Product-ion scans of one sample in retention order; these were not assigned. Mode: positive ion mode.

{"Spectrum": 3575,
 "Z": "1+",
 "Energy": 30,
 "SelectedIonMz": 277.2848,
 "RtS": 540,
 "moz": [98.9758, 146.1538, 116.9863, 176.9831, 149.0232, 177.0431, 132.1381, 158.0123, 176.0228, 158.9729, 194.9937, 153.9671, 177.0182, 57.0707, 134.9962, 195.9883, 175.9852, 135.9561, 159.0077, 112.8962, 159.0329, 114.9828, 175.0638, 147.1573, 117.0223, 157.9745, 114.8928, 135.0337],
 "h": [1.000, 0.744, 0.532, 0.526, 0.481, 0.272, 0.267, 0.214, 0.213, 0.210, 0.143, 0.142, 0.140, 0.137, 0.126, 0.114, 0.114, 0.106, 0.104, 0.089, 0.084, 0.079, 0.070, 0.067, 0.061, 0.051, 0.050, 0.045]}

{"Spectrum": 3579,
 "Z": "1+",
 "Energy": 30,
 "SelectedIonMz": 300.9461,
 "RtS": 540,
 "moz": [136.9400, 240.2312, 121.8547, 138.9388, 95.0865],
 "h": [1.000, 0.885, 0.208, 0.197, 0.186]}

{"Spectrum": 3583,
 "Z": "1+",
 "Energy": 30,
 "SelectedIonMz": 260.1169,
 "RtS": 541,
 "moz": [98.9758, 116.9862, 160.0454, 132.1384, 176.9831, 158.9726, 158.0122, 134.9965, 140.0022, 177.0431, 176.0229, 178.0556, 96.9224, 114.9826, 175.9848, 117.0225, 142.0350, 92.0784, 146.1537, 258.2781, 157.9746, 161.0660, 177.9803, 119.0189, 177.0187, 194.9924, 153.9672, 159.0325],
 "h": [1.000, 0.433, 0.380, 0.343, 0.315, 0.208, 0.190, 0.178, 0.126, 0.115, 0.110, 0.105, 0.078, 0.076, 0.072, 0.067, 0.066, 0.056, 0.054, 0.054, 0.053, 0.052, 0.052, 0.051, 0.047, 0.047, 0.045, 0.041]}

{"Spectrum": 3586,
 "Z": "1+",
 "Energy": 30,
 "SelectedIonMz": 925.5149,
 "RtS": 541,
 "moz": [343.1938, 298.9910, 341.3031, 316.9950, 92.0801, 92.0745, 477.2265, 925.5130, 344.1988, 480.1808, 491.3789, 362.2083, 901.1302, 117.9358, 155.0803, 161.1133],
 "h": [1.000, 0.686, 0.363, 0.359, 0.278, 0.233, 0.201, 0.193, 0.173, 0.161, 0.148, 0.140, 0.140, 0.133, 0.129, 0.125]}

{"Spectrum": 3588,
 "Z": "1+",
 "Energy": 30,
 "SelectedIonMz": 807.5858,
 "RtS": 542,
 "moz": [184.0733, 59.0613, 92.0786, 86.0971, 207.9981, 341.3056, 120.9662, 625.5232, 57.0707, 185.0760, 199.1449, 92.0735, 270.8399, 450.4432, 96.0389, 71.0738],
 "h": [1.000, 0.616, 0.116, 0.104, 0.101, 0.058, 0.054, 0.054, 0.048, 0.048, 0.042, 0.040, 0.037, 0.037, 0.036, 0.031]}

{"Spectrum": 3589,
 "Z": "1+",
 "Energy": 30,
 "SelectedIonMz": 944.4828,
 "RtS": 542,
 "moz": [362.1649, 341.3055, 92.0796, 92.0743, 627.5336, 193.0520, 463.4275, 177.0045, 405.0952, 551.8494, 215.9244, 83.0044],
 "h": [1.000, 0.801, 0.759, 0.602, 0.574, 0.472, 0.385, 0.380, 0.377, 0.362, 0.342, 0.323]}

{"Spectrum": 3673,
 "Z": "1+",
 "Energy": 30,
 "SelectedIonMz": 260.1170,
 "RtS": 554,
 "moz": [98.9758, 116.9862, 160.0453, 132.1384, 176.9829, 158.9727, 134.9966, 158.0125, 140.0019, 176.0226, 177.0433, 178.0560, 175.9850, 142.0351, 161.0407, 114.9831, 177.9804, 161.0656, 117.0227, 119.0191, 135.9564, 194.9925, 114.9568, 153.9674, 178.9595, 159.0324, 258.2780, 116.0024],
 "h": [1.000, 0.501, 0.381, 0.319, 0.265, 0.198, 0.172, 0.152, 0.127, 0.100, 0.088, 0.086, 0.085, 0.076, 0.071, 0.071, 0.069, 0.063, 0.060, 0.059, 0.053, 0.050, 0.050, 0.047, 0.047, 0.045, 0.041, 0.039]}

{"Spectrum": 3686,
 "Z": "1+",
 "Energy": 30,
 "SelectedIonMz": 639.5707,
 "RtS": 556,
 "moz": [71.0864, 57.0708, 57.0344, 85.1019, 59.0613, 92.0751, 412.7756, 216.8869, 326.9363, 293.2295, 470.6962, 277.8074, 139.8176],
 "h": [1.000, 0.945, 0.446, 0.433, 0.367, 0.261, 0.147, 0.140, 0.131, 0.130, 0.128, 0.119, 0.114]}

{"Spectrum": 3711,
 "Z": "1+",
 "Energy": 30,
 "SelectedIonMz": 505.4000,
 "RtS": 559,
 "moz": [59.0613, 88.1129, 102.1272, 446.2668, 409.8379, 92.0808],
 "h": [1.000, 0.077, 0.057, 0.053, 0.052, 0.049]}

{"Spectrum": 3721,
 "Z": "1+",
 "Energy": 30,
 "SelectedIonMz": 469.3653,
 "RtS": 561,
 "moz": [469.3707, 92.0799, 92.0740, 325.1665, 258.8495, 64.0585],
 "h": [1.000, 0.937, 0.800, 0.439, 0.420, 0.363]}

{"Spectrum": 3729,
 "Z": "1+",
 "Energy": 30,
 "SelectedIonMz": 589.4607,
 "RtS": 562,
 "moz": [59.0613, 89.0601, 60.0646, 133.0859, 92.0788],
 "h": [1.000, 0.032, 0.029, 0.023, 0.021]}

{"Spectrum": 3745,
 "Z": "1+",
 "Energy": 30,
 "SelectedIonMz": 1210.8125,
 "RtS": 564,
 "moz": [259.1689, 260.1724, 203.1064, 219.1750, 217.1588, 471.2361, 415.1743, 92.0768],
 "h": [1.000, 0.190, 0.134, 0.043, 0.025, 0.024, 0.023, 0.022]}

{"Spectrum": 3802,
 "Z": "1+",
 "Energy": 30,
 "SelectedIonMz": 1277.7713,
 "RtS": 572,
 "moz": [1277.7670, 912.6384, 913.6450, 914.6440, 1074.6841, 146.9814, 264.2678, 388.1216, 1075.6937, 365.1058, 1055.9752, 113.0504, 866.1250, 184.0754, 226.0690, 141.9756, 765.6652, 278.2839, 304.9545, 107.9666, 461.1847, 142.0864, 447.7793, 92.0790],
 "h": [1.000, 0.584, 0.361, 0.162, 0.108, 0.098, 0.092, 0.067, 0.067, 0.066, 0.061, 0.053, 0.052, 0.051, 0.051, 0.050, 0.048, 0.047, 0.046, 0.046, 0.045, 0.044, 0.042, 0.042]}

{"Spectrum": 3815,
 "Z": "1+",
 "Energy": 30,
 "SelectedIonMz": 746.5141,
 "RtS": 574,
 "moz": [184.0733, 86.0971, 185.0771, 124.9999, 92.0789, 146.9817, 81.0705, 95.0861],
 "h": [1.000, 0.107, 0.065, 0.040, 0.034, 0.025, 0.024, 0.023]}

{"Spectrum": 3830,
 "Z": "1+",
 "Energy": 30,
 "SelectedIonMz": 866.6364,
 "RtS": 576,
 "moz": [184.0733, 86.0970, 146.9816, 185.0765, 92.0780, 668.8952, 203.8830, 554.9378, 75.0437, 298.0859, 136.9399, 460.9139],
 "h": [1.000, 0.127, 0.093, 0.056, 0.045, 0.026, 0.022, 0.022, 0.022, 0.022, 0.020, 0.020]}

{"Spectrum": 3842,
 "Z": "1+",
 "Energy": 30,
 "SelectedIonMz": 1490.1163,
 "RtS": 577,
 "moz": [184.0732, 185.0764, 124.9999, 146.9815],
 "h": [1.000, 0.052, 0.048, 0.023]}

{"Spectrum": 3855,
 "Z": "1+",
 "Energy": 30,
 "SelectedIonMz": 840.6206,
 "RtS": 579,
 "moz": [184.0733, 86.0970, 146.9823, 185.0770, 653.5493, 125.0000, 81.0704, 95.0860],
 "h": [1.000, 0.100, 0.061, 0.045, 0.034, 0.032, 0.030, 0.028]}

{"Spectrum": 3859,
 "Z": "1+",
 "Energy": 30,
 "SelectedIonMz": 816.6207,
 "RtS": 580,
 "moz": [184.0733, 185.0768, 86.0970, 124.9999],
 "h": [1.000, 0.059, 0.057, 0.022]}

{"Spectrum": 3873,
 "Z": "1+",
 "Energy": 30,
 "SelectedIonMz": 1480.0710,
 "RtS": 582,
 "moz": [184.0732, 124.9999, 185.0767, 758.5688],
 "h": [1.000, 0.058, 0.053, 0.029]}

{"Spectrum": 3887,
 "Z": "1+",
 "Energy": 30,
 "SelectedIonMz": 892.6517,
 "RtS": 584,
 "moz": [184.0732, 86.0968, 185.0766, 92.0768, 146.9817, 623.4877, 874.9985, 115.1487, 880.5571, 683.7641, 102.1280, 748.4960],
 "h": [1.000, 0.096, 0.061, 0.049, 0.044, 0.024, 0.023, 0.023, 0.022, 0.022, 0.021, 0.021]}

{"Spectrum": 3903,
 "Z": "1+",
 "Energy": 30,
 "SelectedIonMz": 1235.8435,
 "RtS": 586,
 "moz": [146.9816, 86.0969, 357.9595, 184.0730, 282.0216],
 "h": [1.000, 0.735, 0.584, 0.557, 0.526]}

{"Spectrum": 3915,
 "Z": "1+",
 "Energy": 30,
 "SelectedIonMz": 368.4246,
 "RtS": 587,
 "moz": [368.4241, 129.0548, 111.0445, 120.9662, 102.1282, 101.0599, 71.0863, 147.0648, 132.9482],
 "h": [1.000, 0.268, 0.161, 0.121, 0.114, 0.112, 0.108, 0.080, 0.075]}

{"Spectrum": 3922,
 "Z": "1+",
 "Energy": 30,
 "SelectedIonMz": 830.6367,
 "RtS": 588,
 "moz": [184.0733, 146.9817, 86.0971, 647.5011, 649.5147, 185.0770, 648.5052, 125.0000],
 "h": [1.000, 0.195, 0.146, 0.083, 0.069, 0.067, 0.029, 0.023]}

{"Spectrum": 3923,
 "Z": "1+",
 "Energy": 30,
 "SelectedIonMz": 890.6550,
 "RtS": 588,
 "moz": [264.2685, 184.0734, 265.2719, 282.2785, 252.2686, 86.0972, 548.5398, 146.9816, 92.0795, 623.4940, 747.4756, 549.5449, 264.2974, 283.2821, 530.5298, 284.2941, 81.0707, 102.1281, 532.5408, 531.5331, 253.2707],
 "h": [1.000, 0.318, 0.193, 0.143, 0.121, 0.089, 0.087, 0.080, 0.048, 0.038, 0.037, 0.035, 0.035, 0.030, 0.029, 0.029, 0.028, 0.024, 0.024, 0.023, 0.021]}

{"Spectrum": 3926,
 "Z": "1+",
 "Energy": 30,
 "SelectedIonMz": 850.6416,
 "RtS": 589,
 "moz": [184.0733, 86.0970, 146.9817, 185.0763, 92.0760, 102.1281, 125.0004, 332.8481, 95.0865, 215.1236, 172.9157, 316.9092],
 "h": [1.000, 0.086, 0.072, 0.063, 0.044, 0.043, 0.027, 0.027, 0.024, 0.024, 0.023, 0.023]}

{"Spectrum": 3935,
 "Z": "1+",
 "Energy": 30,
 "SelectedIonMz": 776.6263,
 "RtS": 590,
 "moz": [184.0733, 185.0769, 86.0970, 125.0001, 186.0779],
 "h": [1.000, 0.110, 0.078, 0.031, 0.029]}

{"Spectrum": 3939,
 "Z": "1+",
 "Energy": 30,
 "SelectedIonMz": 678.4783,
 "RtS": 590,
 "moz": [184.0734, 89.0601, 133.0858, 535.7335, 518.4462, 59.0612, 279.7048],
 "h": [1.000, 0.501, 0.366, 0.264, 0.256, 0.254, 0.243]}

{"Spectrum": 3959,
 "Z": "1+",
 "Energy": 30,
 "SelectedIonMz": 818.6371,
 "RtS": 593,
 "moz": [184.0733, 86.0971, 185.0768, 124.9997, 146.9818],
 "h": [1.000, 0.079, 0.067, 0.024, 0.021]}

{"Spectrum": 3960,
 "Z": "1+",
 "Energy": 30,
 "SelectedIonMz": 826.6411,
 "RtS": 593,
 "moz": [184.0733, 86.0971, 185.0770, 92.0786, 124.9998, 102.1281, 59.0612, 104.1073, 146.9814],
 "h": [1.000, 0.084, 0.076, 0.060, 0.034, 0.032, 0.026, 0.026, 0.025]}

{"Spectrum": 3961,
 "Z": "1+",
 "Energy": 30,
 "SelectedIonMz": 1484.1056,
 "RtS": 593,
 "moz": [184.0733, 125.0000, 185.0768, 146.9819],
 "h": [1.000, 0.058, 0.055, 0.022]}

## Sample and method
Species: Homo sapiens
Mass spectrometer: Thermo Q Exactive Orbitrap
This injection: strain: THP1; material: cultured cells; genotype: IFITM3 overexpression; group: THP1 Oe-IFITM3; chromatography: Reversed phase; ACQUITY UPLC HSS T3 (150 x 2.1mm,1.8um)
Study: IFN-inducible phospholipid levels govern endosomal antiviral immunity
